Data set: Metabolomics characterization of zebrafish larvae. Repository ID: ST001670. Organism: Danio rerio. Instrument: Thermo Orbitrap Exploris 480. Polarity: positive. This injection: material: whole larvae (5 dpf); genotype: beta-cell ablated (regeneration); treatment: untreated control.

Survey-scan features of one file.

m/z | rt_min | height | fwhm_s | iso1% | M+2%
178.134 | 6.72 | 7.2e5 | 5 | 12 | -
149.060 | 6.72 | 4.7e5 | 7 | 9 | -
103.054 | 6.72 | 2.1e5 | 7 | - | -
403.173 | 6.72 | 1.8e5 | 4 | - | -
278.047 | 6.72 | 1.6e5 | 8 | - | -
227.079 | 6.72 | 1.3e5 | 8 | - | -
829.555 | 6.72 | 1.0e5 | 12 | - | -
257.259 | 6.72 | 8.6e4 | 22 | - | -
176.113 | 6.73 | 5.3e5 | 7 | - | -
190.086 | 6.73 | 1.9e5 | 7 | - | -
441.136 | 6.73 | 9.7e4 | 5 | - | -
257.067 | 6.73 | 8.5e4 | 9 | - | -
388.135 | 6.73 | 8.4e4 | 9 | - | -
175.110 | 6.73 | 8.2e4 | 7 | - | -
519.220 | 6.74 | 4.9e5 | 5 | 33 | -
239.113 | 6.74 | 2.0e5 | 6 | - | -
379.149 | 6.74 | 1.3e5 | 7 | - | -
248.077 | 6.74 | 1.1e5 | 7 | - | -
264.054 | 6.74 | 9.7e4 | 7 | - | -
107.049 | 6.74 | 8.9e4 | 8 | - | -
252.073 | 6.75 | 3.4e5 | 7 | 11 | -
131.049 | 6.75 | 2.2e5 | 7 | - | -
828.551 | 6.75 | 2.2e5 | 9 | - | -
167.083 | 6.75 | 2.1e5 | 8 | - | -
277.053 | 6.75 | 2.1e5 | 8 | - | -
77.091 | 6.75 | 1.9e5 | 18 | - | -
541.202 | 6.75 | 1.5e5 | 5 | - | -
369.113 | 6.75 | 1.4e5 | 6 | - | -
210.050 | 6.75 | 1.3e5 | 7 | - | -
439.169 | 6.75 | 1.2e5 | 5 | - | -
301.096 | 6.75 | 1.2e5 | 5 | - | -
503.161 | 6.75 | 9.9e4 | 5 | - | -
484.229 | 6.75 | 9.3e4 | 3 | - | -
518.213 | 6.75 | 8.8e4 | 5 | - | -
204.044 | 6.76 | 6.3e5 | 5 | 6 | -
256.090 | 6.76 | 5.7e5 | 10 | 16 | -
224.092 | 6.76 | 2.1e5 | 7 | - | -
95.115 | 6.76 | 1.9e5 | 20 | - | -
430.162 | 6.76 | 1.4e5 | 11 | - | -
124.024 | 6.76 | 1.4e5 | 20 | - | -
209.092 | 6.76 | 1.1e5 | 6 | - | -
526.154 | 6.76 | 9.7e4 | 4 | - | -
505.174 | 6.76 | 8.9e4 | 5 | - | -
426.144 | 6.76 | 8.9e4 | 5 | - | -
292.166 | 6.76 | 7.6e4 | 5 | - | -
266.075 | 6.77 | 7.5e5 | 5 | 13 | -
87.100 | 6.77 | 6.1e5 | 3 | - | -
112.051 | 6.77 | 4.2e5 | 6 | - | -
278.096 | 6.77 | 4.1e5 | 5 | - | -
259.086 | 6.77 | 3.4e5 | 7 | - | -
330.202 | 6.77 | 3.3e5 | 11 | 21 | -
282.049 | 6.77 | 2.8e5 | 5 | - | -
236.078 | 6.77 | 2.3e5 | 4 | - | -
335.128 | 6.77 | 2.1e5 | 4 | - | -
318.081 | 6.77 | 1.7e5 | 4 | - | -
255.111 | 6.77 | 1.7e5 | 5 | - | -
274.055 | 6.77 | 1.7e5 | 4 | - | -
294.070 | 6.77 | 1.7e5 | 4 | - | -
450.245 | 6.77 | 1.3e5 | 4 | - | -
408.180 | 6.77 | 1.2e5 | 14 | - | -
499.200 | 6.77 | 1.2e5 | 4 | - | -
158.067 | 6.77 | 1.1e5 | 14 | - | -
487.178 | 6.77 | 1.0e5 | 5 | - | -
176.139 | 6.77 | 9.5e4 | 7 | - | -
186.039 | 6.77 | 8.8e4 | 5 | - | -
352.184 | 6.77 | 8.6e4 | 7 | - | -
269.124 | 6.77 | 8.1e4 | 7 | - | -
214.093 | 6.77 | 8.1e4 | 10 | - | -
360.177 | 6.77 | 7.6e4 | 4 | - | -
297.102 | 6.79 | 6.1e5 | 7 | 12 | -
119.055 | 6.79 | 2.2e5 | 5 | - | -
175.119 | 6.79 | 2.0e5 | 14 | - | -
326.193 | 6.79 | 1.5e5 | 5 | - | -
296.124 | 6.79 | 1.3e5 | 5 | - | -
176.066 | 6.79 | 1.1e5 | 5 | - | -
251.137 | 6.79 | 9.7e4 | 5 | - | -
457.145 | 6.79 | 8.2e4 | 3 | - | -
139.119 | 6.80 | 5.5e5 | 14 | - | -
255.119 | 6.80 | 3.0e5 | 7 | - | -
342.170 | 6.80 | 2.2e5 | 5 | 18 | -
276.181 | 6.80 | 1.8e5 | 7 | - | -
405.123 | 6.80 | 1.3e5 | 7 | - | -
528.397 | 6.80 | 8.1e4 | 6 | - | -
257.075 | 6.81 | 6.0e5 | 5 | - | -
270.120 | 6.81 | 4.3e5 | 7 | 13 | -
273.048 | 6.81 | 3.6e5 | 5 | - | -
211.069 | 6.81 | 2.2e5 | 5 | - | -
267.096 | 6.81 | 1.3e5 | 4 | - | -
416.262 | 6.81 | 1.1e5 | 5 | - | -
173.128 | 6.81 | 9.0e4 | 6 | - | -
126.066 | 6.82 | 2.9e5 | 5 | - | -
366.187 | 6.82 | 1.7e5 | 5 | 37 | -
345.187 | 6.82 | 9.1e4 | 5 | - | -
290.135 | 6.83 | 1.6e5 | 9 | - | -
359.229 | 6.83 | 1.0e5 | 7 | - | -
256.104 | 6.84 | 3.8e5 | 5 | - | -
369.123 | 6.84 | 3.7e5 | 5 | 15 | -
272.099 | 6.84 | 2.8e5 | 8 | - | -
189.087 | 6.84 | 2.5e5 | 4 | - | -
450.106 | 6.84 | 2.4e5 | 6 | 18 | -
